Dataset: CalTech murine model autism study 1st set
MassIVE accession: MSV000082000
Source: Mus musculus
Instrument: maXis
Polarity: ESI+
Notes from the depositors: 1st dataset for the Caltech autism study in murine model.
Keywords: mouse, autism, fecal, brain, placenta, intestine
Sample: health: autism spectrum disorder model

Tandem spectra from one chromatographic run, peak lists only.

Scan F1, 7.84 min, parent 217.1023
217.1042 [100] 135.9239 [16] 133.9320 [14] 98.9816 [12] 174.9520 [11] 205.0722 [9] 151.9791 [8] 174.9971 [6] 143.9516 [6] 155.9759 [6] 194.9825 [6] 159.0003 [5] 192.9911 [5] 194.9635 [5] 80.9459 [5] 176.9331 [4] 176.9053 [4] 151.9193 [3]

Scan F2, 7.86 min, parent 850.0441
808.0026 [100] 437.1925 [51] 850.0517 [26] 809.0150 [20] 808.9886 [15] 675.9885 [12] 438.1867 [10] 807.8823 [8] 543.9686 [8] 115.9630 [8] 359.9429 [7] 764.4579 [6] 614.9495 [6] 515.9282 [6] 584.3614 [6] 297.1739 [6] 744.9407 [6] 438.0732 [5]

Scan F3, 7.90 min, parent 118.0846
118.0848 [100] 117.0735 [18] 116.9667 [9] 118.1202 [9] 117.9603 [7] 118.0644 [5]

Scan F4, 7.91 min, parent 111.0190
87.0019 [100] 88.0018 [67] 106.0133 [66] 99.0131 [57] 97.0085 [42] 96.0075 [28] 109.0171 [27] 82.9963 [25] 100.0101 [24] 98.0026 [21] 88.0179 [21] 79.0013 [17] 89.0002 [13] 101.0112 [12]

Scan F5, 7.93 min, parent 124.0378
124.0377 [100] 113.9605 [3] 80.0493 [2] 84.9605 [1]

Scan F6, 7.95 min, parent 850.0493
808.0023 [100] 850.0491 [29] 809.0145 [14] 104.0984 [13] 675.9819 [11] 572.2468 [9] 650.0986 [8] 456.9507 [8] 452.9019 [8] 455.5581 [8] 181.0527 [8] 327.1017 [7] 636.4959 [7] 406.9958 [7] 638.6330 [7] 774.7980 [7] 363.1003 [7] 475.2696 [7]

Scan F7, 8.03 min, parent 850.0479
808.0065 [100] 850.0497 [25] 675.9678 [16] 809.0054 [16] 175.9888 [13] 848.3280 [9] 543.9496 [8] 246.9030 [8] 809.9950 [8] 669.1631 [7] 129.0548 [6] 458.3621 [6] 228.1377 [6] 299.9301 [6] 470.7784 [6] 653.3433 [6] 297.0133 [5] 512.0880 [5]

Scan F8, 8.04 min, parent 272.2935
272.2928 [100] 210.9690 [8] 154.9410 [8] 184.0715 [8] 152.1865 [6] 230.9843 [6] 118.9187 [6] 136.9291 [6] 147.0564 [6] 229.9106 [6] 135.9671 [5] 157.0066 [5] 177.0128 [5] 139.0247 [5] 211.9230 [5] 221.8886 [5] 245.0798 [5] 169.0603 [4]

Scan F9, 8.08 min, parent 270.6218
253.1421 [100] 188.9557 [94] 177.0127 [88] 195.9841 [88] 210.9409 [81] 136.9715 [72] 201.0408 [72] 254.2807 [66] 115.0410 [62] 158.8998 [56] 169.0182 [53] 230.1415 [53] 207.9841 [50] 205.0015 [44] 206.9249 [44]

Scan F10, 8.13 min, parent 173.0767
173.0751 [100] 152.0483 [15] 125.9598 [14] 156.1009 [13] 124.9546 [12] 88.0133 [12] 130.0594 [12] 130.9392 [11] 142.9518 [11] 136.0827 [10] 99.1045 [9] 150.0120 [9] 151.9377 [5]

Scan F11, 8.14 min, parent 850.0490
808.0016 [100] 437.1947 [24] 809.0112 [16] 675.9679 [12] 438.2032 [9] 243.9830 [8] 431.9348 [8] 537.3681 [7] 510.2496 [7] 497.1882 [7] 339.9516 [6] 411.9406 [6] 799.2562 [6] 297.1804 [6] 711.4420 [6] 721.2959 [6] 774.8324 [6] 506.0961 [6]

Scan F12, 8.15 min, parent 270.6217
136.9319 [100] 210.9680 [92] 240.0914 [30] 172.9465 [27] 118.9185 [24] 192.9511 [24] 154.9423 [22] 222.9036 [20] 179.9709 [17] 99.1167 [15] 137.0419 [14] 190.9527 [14] 165.0364 [13] 158.9305 [13] 211.0643 [13] 191.1450 [11] 229.0665 [11] 161.9582 [11]

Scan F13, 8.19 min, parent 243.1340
243.1350 [100] 200.9772 [13] 221.0785 [13] 183.9903 [10] 97.0643 [9] 198.9945 [9] 123.1154 [9] 180.1719 [9] 156.8893 [7] 171.0046 [6] 236.8960 [6] 216.0297 [6]

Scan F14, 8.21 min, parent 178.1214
178.1203 [100] 140.9941 [19] 119.0461 [15] 141.9915 [10] 120.0489 [10] 137.9181 [9] 156.0471 [9] 98.9786 [9] 124.9728 [8] 91.0531 [7] 154.9408 [7] 160.9630 [6] 135.9215 [5] 159.0027 [3]

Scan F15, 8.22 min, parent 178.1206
178.1217 [100] 119.0479 [35] 137.9237 [15] 165.0108 [9] 136.9298 [8] 160.9937 [8] 151.9533 [8] 153.9354 [7] 153.9588 [5] 100.9839 [5] 112.9057 [3]

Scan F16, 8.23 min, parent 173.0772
173.0768 [100] 131.9266 [26] 132.0163 [15] 128.1090 [10] 133.9217 [10] 99.0406 [8] 150.9405 [8] 155.9722 [7] 124.9691 [7] 138.9670 [7] 132.8914 [7] 141.8915 [7] 133.9568 [6]

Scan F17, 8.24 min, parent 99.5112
88.0024 [100] 96.0067 [66] 98.0042 [44] 87.0019 [40] 97.0072 [34] 83.9846 [20] 90.0056 [13]

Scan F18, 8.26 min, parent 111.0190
87.0022 [100] 97.0096 [72] 88.0032 [57] 96.0087 [42] 78.9980 [39] 108.0194 [28] 99.0104 [27] 83.9909 [18] 100.0119 [18] 93.0046 [16] 100.1243 [15] 105.9400 [6]

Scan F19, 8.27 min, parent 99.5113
88.0025 [100] 97.0085 [79] 96.0084 [45] 78.9981 [39] 98.0027 [30] 86.9985 [29] 77.9983 [28] 83.9953 [27] 89.0109 [16]

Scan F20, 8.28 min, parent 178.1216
178.1201 [100] 119.0452 [22] 130.9827 [13] 91.0553 [10] 176.0117 [10] 127.9656 [7] 135.1118 [7] 140.9943 [7] 153.9324 [6]

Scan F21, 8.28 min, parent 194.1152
194.1171 [100] 135.0402 [41] 177.1138 [16] 152.9447 [15] 170.9778 [11] 125.9610 [10] 128.9856 [8] 160.0242 [8] 135.9240 [7] 133.9254 [6]

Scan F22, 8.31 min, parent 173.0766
173.0781 [100] 131.9258 [17] 150.0112 [15] 143.9765 [12] 132.0062 [9] 137.9655 [7] 130.9607 [7] 86.0945 [6] 149.9851 [6] 155.9697 [6] 125.9838 [5] 149.9612 [5] 133.9277 [5]

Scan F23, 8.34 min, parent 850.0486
807.9984 [100] 850.0409 [24] 675.9768 [21] 809.0020 [15] 705.1044 [9] 341.3173 [8] 334.2714 [7] 315.9969 [7] 655.9668 [7] 846.0107 [7] 383.0727 [7] 750.9487 [7] 807.9385 [7] 271.9161 [6] 296.3055 [6] 622.1549 [6] 303.0239 [6] 512.2050 [6]

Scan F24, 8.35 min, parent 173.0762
173.0768 [100] 131.9299 [27] 102.9948 [12] 132.9603 [11] 150.0128 [11] 143.0793 [8] 169.9450 [7] 154.9648 [6] 163.9538 [6] 148.9860 [6] 159.9543 [5] 129.9514 [5] 170.7905 [5] 145.9563 [4] 151.8964 [3]

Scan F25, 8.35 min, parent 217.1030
217.1055 [100] 133.9282 [29] 174.9545 [14] 176.9498 [13] 177.0172 [12] 80.9455 [11] 135.9267 [10] 212.0772 [10] 210.9957 [9] 151.9267 [9] 169.9541 [9] 136.9293 [8] 198.0854 [8] 97.9905 [8] 134.9597 [8] 145.0728 [8] 116.9845 [7] 128.9844 [7]

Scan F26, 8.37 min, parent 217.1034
217.1036 [100] 176.9481 [13] 174.0064 [12] 174.9514 [12] 174.9917 [12] 186.1096 [10] 195.0115 [10] 135.9206 [8] 134.8927 [8] 133.9745 [7] 149.0151 [7] 153.0319 [7] 160.0671 [6] 199.0928 [6] 133.9301 [6] 175.0939 [6] 167.0037 [6] 139.9988 [5]

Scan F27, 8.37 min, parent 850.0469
808.0043 [100] 850.0426 [48] 809.0096 [40] 184.0739 [17] 431.9328 [14] 491.5291 [11] 489.7833 [11] 563.9623 [11] 716.3730 [11] 99.9826 [11] 511.2434 [10] 504.0268 [10] 175.9173 [9] 277.1716 [9] 329.8979 [9] 647.1703 [9] 410.9782 [9] 503.9189 [9]

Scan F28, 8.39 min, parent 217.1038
217.1023 [100] 133.9297 [14] 183.0963 [14] 173.1030 [13] 158.0083 [11] 192.9645 [8] 175.9544 [8] 98.9743 [8] 154.0146 [6] 184.1025 [6] 116.9670 [6] 193.9991 [6] 121.9895 [5] 97.9892 [5] 132.9518 [5] 188.9776 [5] 115.9576 [4] 153.9348 [4]

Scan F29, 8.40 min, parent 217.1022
217.1047 [100] 133.9268 [20] 192.9707 [14] 195.0444 [13] 158.0131 [10] 180.9761 [9] 133.9732 [8] 172.9779 [8] 126.0508 [8] 174.9599 [8] 153.9315 [7] 116.9712 [7] 194.9772 [7] 135.9289 [6] 173.9597 [6] 194.9937 [6] 209.9788 [4]

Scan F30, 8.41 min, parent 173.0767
173.0770 [100] 150.0127 [18] 149.9400 [14] 137.9584 [10] 126.9235 [9] 84.0372 [9] 165.9653 [7] 153.9556 [7] 125.9610 [7] 150.9685 [7] 155.9711 [7] 133.9265 [6] 148.9712 [4] 149.0006 [3]
